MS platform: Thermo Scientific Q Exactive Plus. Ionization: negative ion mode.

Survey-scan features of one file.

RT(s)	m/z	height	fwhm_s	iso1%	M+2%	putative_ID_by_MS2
554	607.262	1.2e6	3	31	7
556	112.986	1.1e6	28	-	-
558	619.314	1.3e6	4	39	8
561	112.986	1.1e6	4	-	-
564	651.288	1.2e6	3	-	-
564	619.314	1.5e6	4	40	8
569	589.304	5.1e7	4	38	8
569	1179.638	2.3e6	3	79	30
569	652.299	1.8e6	5	37	9
572	695.314	1.3e6	3	33	9
575	112.986	1.1e6	15	-	-
580	739.340	1.1e6	3	37	10
594	469.281	1.4e6	3	27	5
608	407.280	3.9e7	3	27	4	C24H39O5-
608	453.286	2.4e7	3	28	5
608	815.592	3.0e6	3	53	16
608	470.276	1.3e6	3	28	5
608	475.268	1.2e6	4	28	5	C25H40NaO7-
608	146.966	1.1e6	5	-	-
611	411.239	1.2e6	3	24	3
619	112.986	1.2e6	24	-	-
625	485.222	1.3e6	4	27	2
629	514.285	3.2e6	3	30	4
636	487.238	3.3e6	3	28	3
636	451.271	2.7e6	3	26	4	C25H39O7-
640	269.046	1.3e6	4	16	2
642	215.129	1.1e6	4	11	-
648	469.281	1.9e6	3	29	5
651	471.243	1.1e7	4	27	3
653	112.986	1.3e6	33	-	-
656	112.986	1.2e6	3	-	-
660	112.986	1.3e6	3	-	-
661	469.227	1.4e6	4	26	2
662	587.288	1.1e6	6	35	7
663	301.072	1.6e6	4	18	2
663	423.276	1.1e6	3	26	5
664	112.986	1.3e6	10	-	-
664	469.281	1.5e6	3	-	-
667	453.286	1.3e8	4	28	5
667	407.280	1.0e8	3	26	4
667	815.591	4.1e7	3	53	16
667	470.276	8.2e6	3	28	5
667	492.297	3.8e6	5	33	6	C27H42NO7-
667	837.599	2.5e6	3	52	14
667	443.257	1.9e6	4	27	31
667	385.133	1.4e6	5	26	4	C18H25O7S-
667	90.733	1.2e6	3	-	-
667	475.268	1.7e6	6	30	5
671	471.242	6.7e7	3	27	3
671	879.581	1.2e6	4	58	20
671	493.224	1.1e6	4	27	-
672	451.270	5.9e6	3	28	-	C25H39O7-
672	112.986	1.2e6	3	-	-
673	487.237	1.2e7	3	28	3
674	513.344	1.4e6	3	30	5
676	112.986	1.4e6	6	-	-
676	357.062	1.0e7	3	19	3
677	405.265	7.7e6	3	24	-
677	451.270	3.4e6	3	28	-
678	487.237	2.7e7	3	27	3
678	553.339	2.4e6	3	33	7
679	329.234	1.4e6	3	20	2
680	407.280	6.5e6	3	26	4	C24H39O5-
680	453.286	6.4e6	3	27	4
680	401.088	2.8e7	3	22	4
682	536.323	2.6e6	3	32	7	C29H46NO8-
684	399.149	1.5e6	4	21	3	C19H27O7S-
685	605.298	2.3e6	4	38	7
686	491.120	2.4e7	4	26	5
686	508.110	1.3e6	4	25	5
686	469.227	4.8e6	3	27	2
687	301.202	7.7e6	5	17	2
690	531.300	2.4e6	4	29	3	C27H47O8S-
691	535.146	2.0e6	3	28	5
692	464.302	1.9e6	3	33	6
692	498.290	1.2e6	3	29	-
693	214.145	6.6e6	4	11	-
694	309.208	1.3e6	3	20	-	C18H29O4-
694	469.227	8.1e6	3	27	2
695	452.302	5.1e6	3	28	5
695	579.172	1.7e6	2	30	7
695	287.223	5.2e6	4	17	2	C16H31O4-
696	481.317	1.1e6	3	30	-
697	623.199	1.3e6	3	29	-
698	453.286	1.0e8	4	27	5
698	407.280	9.1e7	4	26	4
698	815.592	3.0e7	2	53	16
698	471.242	1.4e7	3	29	3
698	470.276	3.2e6	2	30	6
698	837.599	2.2e6	2	54	15
698	879.581	1.4e6	2	46	-
698	443.257	1.3e6	2	21	29
699	492.297	1.8e6	4	33	5	C27H42NO7-
699	475.268	1.7e6	5	27	6
700	667.225	1.5e6	3	33	9
702	711.251	1.3e6	3	36	10
706	405.265	6.0e7	3	26	3	C24H37O5-
706	811.560	7.9e6	4	53	18
706	531.300	2.3e6	3	29	6
706	473.252	1.7e6	4	30	4	C25H38NaO7-
